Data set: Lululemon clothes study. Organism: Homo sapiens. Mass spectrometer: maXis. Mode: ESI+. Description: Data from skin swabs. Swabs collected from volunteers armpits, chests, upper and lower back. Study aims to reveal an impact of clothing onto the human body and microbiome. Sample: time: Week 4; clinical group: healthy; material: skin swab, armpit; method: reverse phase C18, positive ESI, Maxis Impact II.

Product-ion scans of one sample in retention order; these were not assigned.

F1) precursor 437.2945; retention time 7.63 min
81.0408[8]
103.0961[6]
115.1106[12]
116.1126[7]
173.1511[5]
175.1272[7]
214.1483[8]
231.1363[6]
232.1334[6]
232.1941[5]
273.1414[5]
327.2152[6]
347.1500[8]
347.2643[5]
355.7554[6]
385.2619[6]
434.7985[8]
435.2879[11]
437.2988[100]

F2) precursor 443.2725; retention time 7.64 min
99.0807[34]
115.0699[19]
115.1112[80]
116.1149[28]
117.0899[100]
118.0996[26]
149.1012[20]
154.0562[25]
157.1215[29]
173.1481[34]
174.1626[25]
175.0705[20]
175.1298[40]
193.0123[22]
199.0290[24]
233.1736[35]
246.0630[20]
247.0482[36]
249.0571[24]
249.0654[30]
262.0688[30]
264.0715[18]
290.1509[24]
307.1005[27]
308.0865[25]
309.0975[26]
348.1897[27]
349.2719[21]
377.2286[30]
384.3010[19]
407.2925[30]
423.1955[19]
425.1830[24]
440.7243[22]
441.3543[24]
443.2727[25]

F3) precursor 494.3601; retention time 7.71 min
81.0732[30]
87.0391[28]
97.0625[23]
99.0813[66]
101.0983[30]
115.0616[25]
115.0772[24]
117.0904[100]
118.0949[45]
135.1019[28]
157.1262[49]
159.1439[16]
165.9776[15]
173.1186[17]
175.1327[69]
177.1349[20]
215.1613[28]
217.1611[20]
231.1429[25]
233.0391[25]
233.1505[33]
233.1778[52]
234.1774[12]
240.2319[17]
251.1945[23]
273.2079[19]
291.2146[26]
349.2618[21]
350.2635[14]
371.1238[31]
407.3004[25]
471.7214[13]
473.2905[25]
473.7825[12]
474.2885[29]
475.3399[7]

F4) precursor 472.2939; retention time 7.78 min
115.1130[44]
115.1277[24]
117.0933[24]
160.8150[24]
161.0120[18]
161.9813[20]
175.1313[17]
185.9837[18]
189.0022[21]
190.9967[20]
191.1631[23]
194.0236[29]
206.0348[34]
207.0164[16]
209.0270[17]
210.0360[16]
231.1758[19]
249.0366[18]
249.0582[16]
251.0520[19]
262.0683[17]
304.1216[18]
307.2099[23]
309.1012[16]
352.1401[16]
362.1470[18]
363.1330[16]
366.1163[25]
403.1608[19]
405.1786[19]
427.1678[16]
470.7925[20]
472.2997[100]

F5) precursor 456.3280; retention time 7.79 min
81.0314[9]
99.0802[4]
101.0956[10]
115.0758[9]
115.1116[80]
116.1148[14]
117.0906[100]
118.0940[13]
119.0967[3]
173.1533[54]
174.1556[12]
175.1326[49]
176.1355[15]
185.1339[5]
231.1945[9]
233.1747[24]
234.1767[8]
235.1797[3]
243.1739[3]
291.2165[13]
292.2201[6]
349.2559[7]
371.2413[3]
427.3050[4]
429.2794[4]

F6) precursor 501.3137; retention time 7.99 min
97.1012[32]
115.1120[77]
145.9779[30]
160.9735[25]
173.1326[25]
173.1508[66]
174.1516[22]
175.0674[35]
175.1227[23]
183.0830[36]
189.0029[26]
191.0177[29]
191.1239[27]
207.0197[38]
210.0121[26]
233.1810[32]
233.2141[35]
247.0461[72]
249.0620[93]
253.0524[22]
289.0926[23]
290.1093[31]
307.1048[22]
308.1030[24]
309.0860[30]
362.1419[24]
363.1241[21]
366.0596[30]
367.1349[21]
405.1530[26]
405.1851[42]
423.1853[28]
463.2108[24]
481.2168[29]
501.3151[100]

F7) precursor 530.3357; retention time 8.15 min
115.1126[64]
117.0924[13]
161.0088[18]
173.1560[20]
175.0698[15]
175.1313[19]
176.1333[13]
190.0103[16]
193.0143[32]
209.0343[36]
231.0573[14]
231.1898[12]
233.0619[16]
233.1835[15]
234.1759[16]
247.0499[26]
247.1941[20]
249.0579[19]
251.0544[16]
265.0324[13]
265.0551[13]
268.0724[12]
289.0889[15]
305.0865[15]
307.1009[15]
308.1027[14]
309.2538[12]
310.1054[14]
349.1143[16]
363.1276[16]
365.1521[39]
408.2531[15]
423.1990[16]
424.1910[20]
521.2731[13]
530.3328[100]

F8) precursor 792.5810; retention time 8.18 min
97.0619[14]
101.0954[26]
102.0992[13]
114.9072[16]
115.0743[14]
115.1121[78]
116.1143[30]
117.0902[100]
118.0926[11]
119.0975[14]
135.1010[14]
157.1258[12]
173.1194[24]
173.1520[92]
175.1336[61]
175.1884[12]
192.1631[12]
231.1943[37]
232.2327[12]
233.1719[35]
234.1823[19]
236.1855[12]
249.2115[20]
291.2148[31]
293.2210[12]
309.2148[14]
310.2352[12]
332.2549[15]
349.2614[22]
407.2971[30]
426.3101[12]
483.3638[13]
484.3538[16]
523.3830[16]
540.4519[12]
639.4761[12]

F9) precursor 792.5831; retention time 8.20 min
75.0442[5]
99.0814[6]
101.0942[11]
102.0972[8]
115.0741[10]
115.1112[38]
116.1165[15]
117.0898[60]
157.1216[6]
159.1357[5]
171.1058[5]
173.1165[9]
173.1519[100]
174.1575[8]
175.1326[38]
176.1366[10]
189.1483[5]
191.1252[5]
191.1635[15]
231.1662[8]
231.1937[15]
232.1629[6]
233.1740[39]
234.1772[8]
251.1866[7]
274.2143[6]
289.2079[5]
290.2278[6]
291.2156[9]
349.2542[13]
350.2629[8]
367.2655[8]
407.3050[11]
465.3448[7]
466.3386[6]
523.3782[7]

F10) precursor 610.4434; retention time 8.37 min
81.0674[18]
99.0800[51]
100.0830[26]
102.0872[14]
115.0760[38]
117.0910[40]
118.0905[15]
135.1034[13]
157.1218[100]
158.1236[32]
170.1564[4]
173.1019[19]
175.0041[14]
175.1314[35]
176.1331[20]
215.1613[21]
215.1980[13]
216.1544[19]
233.1688[20]
234.1706[12]
251.1709[19]
291.2104[17]
292.3318[17]
349.2635[29]
351.2759[17]
367.2607[11]
407.2980[24]
408.3056[10]
425.2953[19]
445.8296[12]
466.3362[10]
483.3694[13]
523.3898[7]
600.4233[18]

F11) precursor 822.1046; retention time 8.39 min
99.0794[8]
101.0956[10]
102.1013[4]
115.0751[12]
115.1113[50]
116.1128[4]
117.0903[61]
118.0939[8]
157.1223[8]
159.1367[6]
173.1288[5]
173.1533[100]
174.1555[10]
175.1317[59]
176.1369[8]
189.1488[3]
231.1575[6]
231.1941[24]
232.1948[5]
233.1732[46]
234.1761[7]
251.1859[5]
289.2429[5]
291.2160[19]
292.2216[6]
307.2544[4]
349.2553[18]
350.2597[6]
367.2705[4]
407.2964[10]
408.3010[4]
425.2971[4]
465.3382[7]
523.3799[6]
582.4183[4]
599.4373[4]

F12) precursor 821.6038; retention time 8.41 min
99.0817[4]
101.0952[11]
115.0746[10]
115.1108[45]
116.1165[6]
117.0903[51]
118.0916[6]
159.1385[5]
173.1124[5]
173.1526[100]
174.1555[12]
175.1307[49]
176.1397[8]
191.1299[4]
191.1610[4]
203.1625[4]
231.1950[28]
232.1990[4]
233.1740[36]
234.1755[9]
249.2040[5]
251.1816[6]
289.2360[6]
290.2436[9]
291.2146[26]
293.2293[3]
309.2237[4]
349.2572[4]
350.2523[4]
407.2964[10]
425.3060[4]
465.3443[7]
483.3538[6]
541.3992[4]
639.4633[5]
813.5823[5]

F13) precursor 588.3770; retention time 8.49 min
97.0620[19]
115.1108[24]
116.1101[18]
136.0960[9]
161.0064[20]
174.0716[28]
191.0000[23]
207.0099[16]
209.0291[14]
231.0477[26]
232.1691[10]
233.1533[20]
247.0315[17]
247.0534[14]
249.0359[22]
249.0735[16]
249.1551[30]
251.0574[14]
305.0905[14]
307.1131[24]
309.0930[14]
349.2745[22]
367.1540[22]
425.1805[15]
426.1912[14]
465.2790[13]
465.3391[13]
481.2037[10]
484.3542[8]
539.2816[21]
541.3740[18]
588.3693[100]

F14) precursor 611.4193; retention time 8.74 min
115.1056[13]
117.0800[7]
173.1548[31]
191.0001[8]
191.7881[9]
214.1536[14]
215.1631[10]
243.1781[12]
289.2383[8]
331.2071[10]
347.2790[8]
388.2649[11]
429.3465[8]
445.2920[13]
559.3978[11]
563.3618[11]
600.4287[10]
608.4189[11]
611.4207[100]

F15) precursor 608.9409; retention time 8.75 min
115.1145[100]
173.1544[66]
174.1622[66]
206.1542[21]
233.1747[69]
271.0973[72]
311.1729[45]
427.3063[55]
441.2961[21]
539.6566[21]
600.4043[86]

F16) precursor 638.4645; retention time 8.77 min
97.0149[29]
97.0934[37]
115.1112[100]
117.0951[48]
159.1395[48]
173.1538[75]
175.1269[56]
214.1099[40]
231.1951[59]
233.1765[47]
234.1793[27]
278.2328[31]
307.2404[27]
308.2500[40]
349.2339[29]
369.2560[40]
422.3602[33]
429.2835[60]
447.2988[55]
465.3308[28]
485.3499[31]
563.3902[33]
617.4167[29]
629.4348[27]

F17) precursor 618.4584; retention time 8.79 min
81.0782[3]
87.0442[6]
99.0793[10]
101.0961[7]
115.0747[13]
115.1111[74]
116.1143[7]
116.8474[3]
117.0907[100]
117.1271[5]
117.1533[4]
118.0943[5]
135.1016[3]
141.1203[3]
157.1360[4]
159.1348[8]
173.1156[6]
173.1532[63]
174.1541[9]
175.1315[72]
176.1368[9]
231.1559[6]
231.1944[19]
233.1740[56]
234.1803[7]
289.1978[4]
289.2320[5]
291.2160[19]
292.2178[5]
309.2189[4]
349.2084[3]
349.2593[4]
407.2956[9]
465.3438[5]
523.3785[6]
541.3900[5]

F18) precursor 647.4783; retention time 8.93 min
83.0864[4]
87.0461[3]
97.1012[3]
99.0812[8]
101.0965[13]
101.1118[5]
102.0994[3]
115.0746[13]
115.1108[71]
116.0780[4]
116.1122[7]
117.0901[100]
118.0917[4]
135.1037[6]
159.1325[5]
173.1526[90]
174.1583[10]
175.1320[60]
176.1368[8]
177.1593[4]
231.1934[10]
233.1741[46]
234.1801[7]
235.1740[4]
291.2148[24]
292.2169[9]
293.2284[3]
349.2613[13]
367.2675[3]
407.2994[12]
425.3097[9]
465.3440[3]
523.3176[3]
523.3882[5]
581.4266[4]
640.4597[4]

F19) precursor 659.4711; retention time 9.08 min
99.0789[17]
101.0977[14]
115.0739[20]
115.1110[66]
117.0905[100]
118.0941[10]
135.1037[10]
136.1078[12]
157.1224[14]
166.1284[9]
167.0177[10]
173.1533[93]
174.1569[20]
175.1301[64]
214.1544[14]
231.1924[22]
232.1948[26]
233.1737[53]
234.1816[31]
243.1717[10]
249.2034[10]
252.1824[11]
272.2038[9]
289.2397[11]
291.2131[14]
292.2153[13]
313.2092[10]
330.2477[10]
347.2792[10]
349.2552[13]
367.2715[17]
371.2336[16]
407.3005[11]
409.3131[15]
425.3181[14]
487.3173[11]

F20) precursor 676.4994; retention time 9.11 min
77.0589[12]
91.0259[8]
101.0967[10]
115.0768[29]
115.1117[56]
116.1167[16]
117.0913[80]
118.0907[11]
159.1346[8]
173.1212[11]
173.1533[100]
174.1559[16]
175.1320[92]
176.1354[8]
177.1381[12]
217.1690[10]
231.1940[17]
232.1969[17]
233.1742[53]
234.1723[8]
235.1741[8]
291.2159[43]
294.2354[8]
309.1986[9]
309.2348[11]
347.2757[8]
349.2556[20]
350.2628[8]
364.2945[12]
367.2597[8]
368.2609[8]
407.3029[8]
408.2983[18]
483.3475[16]
524.3947[8]
639.4590[12]

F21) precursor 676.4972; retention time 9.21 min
97.0995[4]
99.0804[12]
101.0948[13]
115.0760[13]
115.1113[91]
116.0793[5]
116.1148[9]
117.0907[87]
118.0958[6]
135.0994[7]
157.1214[5]
159.1364[10]
166.1311[5]
173.1187[5]
173.1533[100]
174.1572[16]
175.1324[80]
176.1333[9]
191.1611[4]
193.1385[4]
215.1642[4]
231.1569[4]
231.1944[21]
232.2004[7]
233.1755[49]
234.1770[15]
273.2080[4]
289.2315[5]
291.2162[29]
292.2186[9]
309.2289[9]
349.2569[15]
350.2571[6]
407.3010[10]
465.3404[6]
483.3557[4]

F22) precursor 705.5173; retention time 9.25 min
77.0625[7]
99.0846[14]
101.0939[10]
108.0847[8]
115.0774[18]
115.1118[79]
116.0826[6]
116.1113[10]
117.0906[100]
135.0994[9]
157.1214[6]
173.1190[12]
173.1526[87]
174.1439[7]
174.1615[7]
175.1322[60]
176.1329[11]
189.1429[9]
191.1661[6]
231.1625[7]
231.1971[14]
232.1667[9]
232.1997[10]
233.1743[62]
234.1785[10]
273.2034[6]
291.2170[15]
291.2610[6]
292.2171[9]
309.2238[10]
320.2388[7]
349.2558[16]
349.3089[7]
407.2995[9]
465.3458[7]
581.4313[7]

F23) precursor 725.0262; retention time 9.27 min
101.1019[35]
115.1120[100]
116.1125[27]
173.1538[79]
175.0941[24]
214.1540[80]
231.1938[30]
233.1659[29]
243.1755[54]
249.1966[30]
252.1889[25]
255.1577[32]
301.2145[37]
310.7170[42]
369.2567[33]
445.3181[31]
624.4894[24]
679.4399[31]
721.8374[29]
725.0227[44]

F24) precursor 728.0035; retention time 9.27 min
99.0797[19]
115.1105[20]
116.1147[16]
173.1595[23]
174.1528[25]
231.1906[13]
233.1691[11]
292.2202[11]
329.1885[14]
371.2468[15]
389.2473[23]
429.2793[12]
447.2912[16]
601.4356[16]
603.4103[11]
617.4179[10]
670.7833[18]
716.4969[17]
719.5706[13]
725.0375[22]
725.5393[16]
726.0598[11]
728.0030[100]

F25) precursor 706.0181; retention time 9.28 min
84.0879[4]
87.0444[4]
99.0801[15]
101.0939[16]
102.1010[4]
115.0736[12]
115.1108[64]
117.0900[87]
118.0939[6]
135.0968[10]
135.1200[5]
147.0993[5]
173.1214[5]
173.1532[100]
173.2047[4]
174.1519[6]
175.1323[68]
176.1329[10]
192.1609[5]
203.1633[4]
204.1637[6]
231.1947[22]
233.1736[46]
234.1744[7]
251.1797[4]
261.2119[5]
273.2038[5]
289.2390[5]
291.2146[18]
292.2364[4]
293.2186[4]
349.2582[11]
365.2875[4]
367.2720[6]
465.3423[8]
581.4111[5]

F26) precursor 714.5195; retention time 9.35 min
99.0808[7]
101.0959[10]
115.1120[80]
116.1160[10]
117.0905[52]
159.1379[9]
173.1530[100]
174.1527[8]
175.1321[42]
175.1575[6]
176.1367[6]
191.1662[5]
231.1652[5]
231.1957[31]
232.1960[7]
233.1736[47]
234.1780[7]
249.2143[5]
251.1832[5]
271.2030[5]
272.1967[6]
289.2382[8]
291.2144[15]
307.2423[5]
309.2208[5]
320.2390[5]
349.2531[8]
367.2632[12]
407.2594[5]
407.2990[8]
425.3113[7]
426.3239[5]
465.3425[5]
524.3898[6]
619.4276[5]
639.4686[6]

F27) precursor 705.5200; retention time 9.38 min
87.0797[4]
99.0788[15]
101.0579[5]
101.0956[8]
102.1002[11]
115.0759[26]
115.1116[78]
117.0911[100]
118.0927[8]
119.1001[4]
157.1207[11]
159.1376[6]
173.1220[7]
173.1531[94]
174.1579[18]
175.1327[70]
175.1669[7]
176.1305[7]
178.1538[4]
191.1632[5]
203.1634[6]
231.1933[27]
233.1742[52]
234.1723[8]
251.1851[7]
273.2087[5]
289.2346[5]
291.2154[23]
291.2613[4]
292.2185[6]
349.2575[6]
407.2968[9]
425.3070[5]
465.3402[10]
523.3823[9]
581.4617[4]

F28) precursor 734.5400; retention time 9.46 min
75.0428[15]
101.0966[24]
115.0744[16]
115.1112[85]
116.1170[25]
117.0908[79]
119.0972[11]
135.0947[11]
139.1123[16]
157.1140[10]
173.1196[20]
173.1540[100]
174.1565[16]
175.1332[59]
176.1329[13]
176.1526[13]
177.1372[16]
191.1411[11]
191.1604[11]
217.1786[11]
231.1964[37]
233.1755[32]
248.2076[15]
250.2133[12]
251.1859[11]
291.2176[18]
309.2307[12]
348.2791[16]
349.2515[17]
407.3031[23]
410.3379[11]
425.3381[11]
446.9338[14]
465.3418[14]
483.3441[18]
541.3945[11]

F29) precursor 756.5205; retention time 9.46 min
115.1131[10]
115.1469[9]
117.0868[9]
173.1531[7]
174.1506[13]
231.2033[10]
232.1912[8]
237.7500[6]
256.1610[10]
269.1540[7]
365.2841[7]
371.2382[7]
387.2621[9]
430.2933[7]
481.3715[8]
503.3553[7]
506.3566[10]
544.3873[9]
545.3609[7]
559.3671[7]
560.3802[8]
561.3706[10]
619.4193[7]
658.0230[9]
735.2493[6]
754.0484[7]
754.0607[7]
754.5486[13]
756.5251[100]

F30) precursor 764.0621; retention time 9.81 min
83.0886[9]
99.0840[10]
101.0929[13]
115.0758[21]
115.1118[63]
116.0765[10]
117.0921[87]
117.1324[12]
159.1357[11]
173.1539[100]
174.1577[9]
175.1317[74]
176.1329[10]
191.1471[8]
203.1612[9]
215.1615[9]
231.1704[10]
231.1986[8]
233.1760[41]
241.1929[13]
289.1960[8]
290.2095[9]
291.2157[22]
309.2275[18]
348.2875[9]
350.2676[8]
407.2065[8]
407.2930[12]
425.3037[8]
465.3306[14]
483.2885[9]
483.3498[9]
524.3824[8]
541.4284[10]
599.4161[11]
640.4861[8]

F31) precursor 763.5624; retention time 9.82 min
77.0628[6]
99.0793[6]
100.0817[6]
101.0958[18]
115.0761[14]
115.1115[51]
116.0551[7]
117.0916[78]
118.0954[6]
173.1539[100]
174.1546[17]
175.0896[8]
175.1336[81]
176.1359[11]
191.1581[7]
231.1531[6]
231.1948[14]
232.1827[6]
233.1745[46]
234.1816[14]
249.2060[6]
251.1978[7]
289.2028[8]
291.2182[30]
309.2162[6]
319.2465[6]
349.2579[14]
358.2625[7]
367.2653[11]
407.2962[12]
407.3271[10]
425.3058[7]
523.3812[11]
581.4363[9]
582.4395[8]
716.5223[8]

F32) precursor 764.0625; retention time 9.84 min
99.0814[25]
101.0954[17]
115.0757[22]
115.1117[49]
116.1144[15]
117.0909[90]
133.0888[9]
157.1211[12]
159.1391[15]
173.1208[25]
173.1530[96]
174.1528[13]
175.1335[100]
176.1365[34]
177.1616[12]
187.1348[8]
191.1361[8]
191.1665[10]
215.1629[9]
231.1589[8]
231.1930[33]
232.1998[9]
233.1748[38]
249.1867[9]
289.2265[10]
291.1759[10]
291.2151[37]
292.2338[19]
349.2561[11]
350.2601[13]
367.2686[11]
407.3120[12]
408.2984[9]
425.3187[10]
523.3870[19]
639.4760[9]

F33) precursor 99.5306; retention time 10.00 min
78.9978[35]
79.0197[61]
80.9930[23]
83.9969[28]
85.9409[33]
87.9837[26]
88.0204[74]
91.0253[33]
92.9477[27]
96.0099[28]
97.0272[100]

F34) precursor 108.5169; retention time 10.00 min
86.0258[45]
89.9616[100]
90.9503[60]
97.9554[83]
100.0139[69]
100.9582[43]
107.0153[74]
